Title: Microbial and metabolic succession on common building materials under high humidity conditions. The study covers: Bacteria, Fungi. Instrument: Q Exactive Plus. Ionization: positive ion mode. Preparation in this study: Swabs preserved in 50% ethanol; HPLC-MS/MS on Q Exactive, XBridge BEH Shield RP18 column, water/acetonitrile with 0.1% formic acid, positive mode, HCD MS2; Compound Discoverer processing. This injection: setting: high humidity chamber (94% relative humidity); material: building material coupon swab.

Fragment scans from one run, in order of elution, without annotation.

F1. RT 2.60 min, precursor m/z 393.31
picco 56.9665: 545,
picco 69.0351: 141,
picco 73.0302: 83,
picco 73.0485: 98,
picco 75.0277: 922,
picco 81.0352: 110,
picco 85.0301: 424,
picco 97.0303: 139,
picco 98.9770: 999,
picco 101.0103: 99,
picco 110.9772: 146,
picco 113.8766: 79,
picco 127.0261: 93,
picco 128.9870: 81,
picco 143.0210: 286,
picco 149.0255: 139,
picco 149.0468: 882,
picco 150.0297: 84,
picco 151.0265: 289,
picco 151.0414: 156,
picco 158.9986: 153,
picco 167.0723: 128,
picco 181.0524: 71,
picco 195.0156: 71,
picco 195.0358: 113,
picco 213.0466: 116,
picco 345.1433: 84,
picco 360.2433: 301

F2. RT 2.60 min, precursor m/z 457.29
picco 56.9662: 150,
picco 62.9913: 24,
picco 69.0350: 40,
picco 75.0278: 999,
picco 76.0270: 28,
picco 77.0244: 32,
picco 85.0303: 47,
picco 93.0383: 146,
picco 98.9771: 473,
picco 110.9770: 57,
picco 124.9928: 37,
picco 130.9851: 55,
picco 138.8370: 29,
picco 143.0212: 47,
picco 148.9960: 108,
picco 149.0470: 50,
picco 155.0022: 32,
picco 158.9646: 71,
picco 158.9986: 59,
picco 159.9658: 29,
picco 173.0337: 39,
picco 181.0511: 40,
picco 186.9937: 46

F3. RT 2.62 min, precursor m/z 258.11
picco 56.9664: 586,
picco 57.0714: 193,
picco 60.0823: 64,
picco 62.0252: 245,
picco 67.0558: 92,
picco 69.0351: 227,
picco 69.0464: 175,
picco 73.0301: 216,
picco 75.0277: 440,
picco 81.0715: 163,
picco 84.9614: 519,
picco 85.0300: 275,
picco 86.0981: 108,
picco 89.9755: 84,
picco 95.0874: 59,
picco 97.0302: 218,
picco 98.9771: 561,
picco 104.1087: 999,
picco 110.9768: 66,
picco 113.8755: 58,
picco 125.0018: 179,
picco 137.0619: 58,
picco 143.0213: 105,
picco 149.0470: 469,
picco 151.0258: 59,
picco 158.9989: 77,
picco 230.2145: 362,
picco 258.1129: 233

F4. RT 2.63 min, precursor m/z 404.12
picco 66.0278: 25,
picco 73.0482: 30,
picco 75.0277: 33,
picco 89.9726: 34,
picco 111.0902: 29,
picco 149.0468: 999,
picco 150.0464: 278,
picco 151.0262: 559,
picco 151.0443: 141,
picco 152.0269: 157,
picco 152.1181: 26,
picco 153.0232: 66,
picco 167.0580: 128,
picco 169.0375: 124,
picco 169.0524: 40,
picco 318.8347: 30,
picco 360.2417: 226,
picco 361.2426: 247,
picco 362.2415: 61

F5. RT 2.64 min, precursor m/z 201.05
picco 53.0399: 15,
picco 55.0193: 22,
picco 56.9664: 224,
picco 57.0350: 62,
picco 61.0299: 31,
picco 69.0351: 179,
picco 69.0719: 15,
picco 73.0301: 121,
picco 75.0277: 66,
picco 81.0351: 34,
picco 84.9614: 60,
picco 85.0301: 235,
picco 87.0459: 19,
picco 97.0302: 174,
picco 97.0678: 15,
picco 98.9771: 999,
picco 99.9802: 23,
picco 101.0096: 18,
picco 110.9769: 140,
picco 112.9931: 16,
picco 113.8739: 16,
picco 116.9875: 28,
picco 124.9936: 27,
picco 128.9875: 21,
picco 140.9881: 18,
picco 157.1129: 15,
picco 158.9986: 355,
picco 170.9985: 66

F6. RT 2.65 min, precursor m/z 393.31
picco 56.9665: 477,
picco 57.0350: 72,
picco 69.0351: 138,
picco 72.8802: 85,
picco 73.0485: 94,
picco 75.0277: 999,
picco 84.9616: 228,
picco 85.0302: 281,
picco 93.0382: 116,
picco 97.0298: 91,
picco 98.9772: 707,
picco 101.0102: 73,
picco 110.0434: 61,
picco 110.9770: 113,
picco 114.8700: 70,
picco 143.0211: 147,
picco 149.0255: 295,
picco 149.0467: 779,
picco 150.0279: 81,
picco 151.0263: 277,
picco 151.0412: 73,
picco 158.9980: 207,
picco 167.0369: 66,
picco 167.0580: 78,
picco 173.0150: 82,
picco 213.0470: 95,
picco 254.9694: 81,
picco 360.2436: 121

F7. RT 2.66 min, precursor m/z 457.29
picco 56.9664: 204,
picco 62.9912: 34,
picco 70.0666: 26,
picco 72.8795: 26,
picco 75.0278: 999,
picco 76.0273: 99,
picco 77.0243: 45,
picco 85.0299: 38,
picco 93.0382: 187,
picco 98.9771: 360,
picco 101.0102: 38,
picco 110.9775: 29,
picco 113.8754: 29,
picco 117.0745: 40,
picco 130.9855: 119,
picco 148.9957: 98,
picco 149.0469: 55,
picco 158.9645: 172,
picco 158.9988: 57,
picco 173.0338: 27,
picco 182.9989: 34,
picco 220.7779: 31,
picco 247.0907: 32,
picco 317.2002: 26,
picco 337.0470: 35,
picco 353.2176: 32,
picco 411.4075: 30,
picco 455.4815: 32

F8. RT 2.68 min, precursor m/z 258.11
picco 56.9664: 906,
picco 57.0348: 87,
picco 57.0713: 293,
picco 62.0253: 94,
picco 67.0556: 87,
picco 69.0351: 99,
picco 69.0462: 132,
picco 69.0716: 91,
picco 73.0299: 133,
picco 73.0485: 94,
picco 75.0277: 442,
picco 79.0562: 106,
picco 84.9615: 954,
picco 85.0302: 428,
picco 86.0982: 113,
picco 91.0559: 87,
picco 97.0301: 293,
picco 98.9770: 796,
picco 104.1087: 999,
picco 110.9773: 144,
picco 149.0470: 623,
picco 151.0264: 113,
picco 158.9990: 108,
picco 182.9982: 78,
picco 184.0763: 103,
picco 200.8600: 76,
picco 230.2145: 407,
picco 238.9354: 75

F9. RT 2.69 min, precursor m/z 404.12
picco 70.9981: 22,
picco 73.0482: 33,
picco 75.0276: 33,
picco 89.9759: 33,
picco 141.8299: 31,
picco 149.0467: 999,
picco 150.0463: 264,
picco 151.0259: 585,
picco 151.0444: 104,
picco 152.0263: 134,
picco 153.0228: 59,
picco 167.0576: 117,
picco 167.0710: 25,
picco 169.0373: 39,
picco 170.0369: 32,
picco 360.2408: 352,
picco 361.2419: 283,
picco 362.2422: 125

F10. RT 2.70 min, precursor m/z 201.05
picco 56.9664: 253,
picco 57.0351: 54,
picco 61.0300: 70,
picco 69.0351: 212,
picco 71.0507: 30,
picco 73.0301: 170,
picco 75.0277: 112,
picco 81.0353: 71,
picco 81.0715: 43,
picco 84.9614: 62,
picco 85.0301: 289,
picco 87.0457: 30,
picco 88.0775: 39,
picco 97.0302: 160,
picco 98.9771: 999,
picco 99.0459: 35,
picco 109.0303: 48,
picco 110.9771: 171,
picco 116.9877: 103,
picco 124.9925: 60,
picco 127.0410: 34,
picco 128.9878: 53,
picco 140.9879: 48,
picco 143.0034: 28,
picco 158.9984: 432,
picco 160.0021: 30,
picco 170.9984: 85,
picco 182.9982: 54

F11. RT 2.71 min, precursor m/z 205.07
picco 56.9664: 354,
picco 57.0714: 223,
picco 59.9509: 39,
picco 67.0561: 44,
picco 72.8801: 60,
picco 84.9615: 360,
picco 86.9950: 54,
picco 87.0127: 54,
picco 89.9729: 47,
picco 98.9772: 447,
picco 110.9771: 57,
picco 113.8757: 56,
picco 144.9834: 62,
picco 145.0201: 54,
picco 149.0253: 999,
picco 158.9987: 61,
picco 170.0833: 59,
picco 188.1712: 49

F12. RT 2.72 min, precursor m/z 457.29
picco 56.9664: 299,
picco 75.0277: 999,
picco 77.0247: 56,
picco 85.0299: 43,
picco 93.0384: 194,
picco 94.0155: 40,
picco 98.9770: 275,
picco 110.9775: 37,
picco 113.8709: 54,
picco 130.9853: 144,
picco 140.9543: 38,
picco 148.9969: 57,
picco 151.0263: 40,
picco 158.9652: 169,
picco 158.9988: 47,
picco 159.9678: 33,
picco 160.9639: 42,
picco 174.9595: 56,
picco 186.9949: 54,
picco 205.0052: 52,
picco 277.2545: 40,
picco 408.9060: 54
